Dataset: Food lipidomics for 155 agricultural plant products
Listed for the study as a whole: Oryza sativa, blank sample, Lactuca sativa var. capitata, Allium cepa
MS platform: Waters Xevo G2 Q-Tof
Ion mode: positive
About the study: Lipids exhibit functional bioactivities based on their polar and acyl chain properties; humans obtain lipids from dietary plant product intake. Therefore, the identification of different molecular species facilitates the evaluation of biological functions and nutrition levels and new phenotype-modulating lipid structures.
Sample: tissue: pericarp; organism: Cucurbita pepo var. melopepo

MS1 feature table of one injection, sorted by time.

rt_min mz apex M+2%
9.82 710.475 8.1e2 -
9.82 1306.235 3.3e2 -
9.83 392.285 4.4e2 -
9.83 871.587 3.4e2 -
9.83 985.878 3.0e2 -
9.83 871.551 3.6e2 -
9.83 169.136 3.4e2 -
9.83 690.483 3.0e2 -
9.83 695.447 3.9e2 -
9.83 1307.230 3.4e2 -
9.83 198.163 2.4e2 -
9.84 714.498 4.4e2 -
9.84 693.449 3.7e2 -
9.84 757.562 3.2e2 -
9.84 190.957 9.0e2 -
9.84 188.960 8.2e2 -
9.84 970.887 5.4e2 -
9.84 689.491 3.9e2 -
9.84 713.482 3.5e2 -
9.84 199.176 2.9e2 -
9.84 872.570 2.8e2 -
9.84 398.378 2.6e2 -
9.85 974.882 3.7e2 -
9.85 846.794 3.7e2 -
9.85 739.664 3.4e2 -
9.85 398.390 3.3e2 -
9.86 167.033 4.3e2 -
9.86 693.462 2.7e2 -
9.87 413.263 2.6e2 -
9.87 758.574 2.6e2 -
9.88 933.860 9.3e2 -
9.89 739.692 1.2e3 -
9.89 209.078 3.4e2 -
9.89 846.809 2.5e2 -
9.90 892.543 4.5e2 -
9.90 279.156 2.9e2 -
9.91 872.804 5.8e2 -
9.92 1008.906 7.6e2 -
9.92 1497.400 4.1e2 -
9.92 826.761 4.0e2 -
9.92 872.578 3.3e2 -
9.92 1500.409 3.0e2 -
9.92 251.132 2.5e2 -
9.92 894.844 2.4e2 -
9.93 898.820 5.4e2 -
9.93 1009.883 5.1e2 -
9.93 893.541 3.6e2 -
9.93 958.861 3.3e2 -
9.93 740.699 6.2e2 -
9.93 1495.393 3.2e2 -
9.93 199.174 2.5e2 -
9.93 777.642 2.5e2 -
9.94 712.489 7.7e2 -
9.94 758.555 2.8e2 -
9.97 1008.869 4.4e2 -
9.97 1008.892 6.6e2 -
9.97 209.080 6.1e2 -
9.97 171.148 4.6e2 -
9.97 779.549 4.0e2 -
9.98 170.129 1.2e3 -
9.99 712.494 7.9e2 -
9.99 1005.827 6.8e2 -
9.99 960.792 4.2e2 -
9.99 858.821 2.8e2 -
9.99 872.579 2.9e2 -
10.00 545.505 1.3e3 -
10.00 858.803 7.0e2 -
10.00 689.489 4.8e2 -
10.00 780.530 4.4e2 -
10.00 695.468 3.1e2 -
10.00 797.762 8.7e2 -
10.00 997.910 4.7e2 -
10.00 714.514 3.4e2 -
10.00 715.425 3.0e2 -
10.00 911.810 2.7e2 -
10.00 690.505 4.9e2 -
10.00 996.888 4.8e2 -
10.00 392.291 4.3e2 -
10.00 892.515 3.7e2 -
10.00 910.832 2.8e2 -
10.01 693.453 3.8e2 -
10.01 710.469 6.3e2 -
10.02 545.514 9.8e2 -
10.02 959.902 6.2e2 -
10.02 139.123 3.0e2 -
10.02 960.823 2.9e2 -
10.03 190.958 9.5e2 -
10.03 167.033 4.4e2 -
10.03 671.462 4.3e2 -
10.03 198.160 3.1e2 -
10.03 690.519 2.7e2 -
10.03 894.542 2.6e2 -
10.03 169.085 4.3e2 -
10.03 205.083 2.7e2 -
10.03 907.516 2.7e2 -
10.04 149.931 9.0e2 -
10.04 710.483 5.1e2 -
10.05 199.170 3.5e2 -
10.05 1060.009 1.4e3 -
10.05 871.573 5.6e2 -
10.05 757.541 3.6e2 -
10.05 1147.856 2.8e2 -
10.05 209.078 2.6e2 -
10.06 536.429 6.1e2 -
10.06 190.953 6.0e2 -
10.06 756.560 4.0e2 -
10.06 985.880 3.5e2 -
10.06 1148.871 3.4e2 -
10.06 392.292 5.2e2 -
10.06 894.540 3.9e2 -
10.06 756.549 3.7e2 -
10.06 761.629 3.3e2 -
10.07 984.910 6.1e2 -
10.07 782.735 4.6e2 -
10.07 1147.876 3.4e2 -
10.07 139.120 2.4e2 -
10.07 762.631 2.6e2 -
10.08 932.772 4.2e2 -
10.08 893.509 5.9e2 -
10.08 961.839 3.3e2 -
10.09 167.034 4.1e2 -
10.09 734.586 4.1e2 -
10.09 985.901 4.0e2 -
10.09 712.489 6.7e2 -
10.09 671.482 3.7e2 -
10.09 1149.892 3.4e2 -
10.09 427.380 3.3e2 -
10.10 933.758 6.1e2 -
10.10 574.506 2.6e2 -
10.10 756.555 3.8e2 -
10.10 872.593 3.5e2 -
10.10 984.879 4.7e2 -
10.10 129.101 3.8e2 -
10.10 171.152 2.5e2 -
10.11 778.545 4.4e2 -
10.11 961.791 4.3e2 -
10.11 1060.991 3.9e2 -
10.11 536.438 3.1e2 -
10.11 694.450 3.4e2 -
10.11 735.603 2.6e2 -
10.12 169.131 2.9e2 -
10.12 986.903 2.4e2 -
10.12 188.955 8.7e2 -
10.12 714.503 4.3e2 -
10.12 1049.902 3.7e2 -
10.13 190.955 9.0e2 -
10.13 690.501 6.6e2 -
10.13 926.826 3.6e2 -
10.13 241.194 4.7e2 -
10.13 713.472 4.0e2 -
10.13 893.514 3.5e2 -
10.13 705.570 3.1e2 -
10.13 710.476 7.1e2 -
10.13 884.842 4.8e2 -
10.13 671.462 3.5e2 -
10.13 893.554 3.3e2 -
10.14 712.500 3.5e2 -
10.14 757.569 2.8e2 -
10.15 167.034 5.8e2 -
10.15 946.893 4.7e2 -
10.15 947.873 3.8e2 -
10.15 795.780 2.8e2 -
10.15 207.160 2.5e2 -
10.15 338.346 2.4e2 -
10.15 893.534 6.1e2 -
10.15 1049.914 4.1e2 -
10.15 871.551 3.2e2 -
10.15 171.141 2.8e2 -
10.15 672.468 2.7e2 -
10.16 927.854 5.0e2 -
10.16 960.812 3.8e2 -
10.16 199.167 3.4e2 -
10.16 573.482 3.0e2 -
10.16 695.462 2.7e2 -
10.16 733.590 1.1e3 -
10.16 886.819 4.1e2 -
10.16 711.484 3.8e2 -
10.16 775.688 2.6e2 -
10.16 735.590 2.6e2 -
10.16 234.052 2.4e2 -
10.16 946.875 8.4e2 -
10.16 1048.908 7.5e2 -
10.16 413.259 3.5e2 -
10.16 756.531 2.9e2 -
10.16 872.560 2.5e2 -
10.17 813.776 5.2e2 -
10.17 712.479 5.1e2 -
10.17 533.406 3.2e2 -
10.17 886.843 3.0e2 -
10.18 188.962 8.6e2 -
10.18 762.606 3.8e2 -
10.18 753.707 3.9e2 -
10.19 149.023 1.3e3 -
10.19 932.758 7.0e2 -
10.19 167.036 4.6e2 -
10.19 147.932 1.2e3 -
10.19 812.765 1.0e3 -
10.19 693.446 6.0e2 -
10.19 1048.889 5.8e2 -
10.19 950.851 5.3e2 -
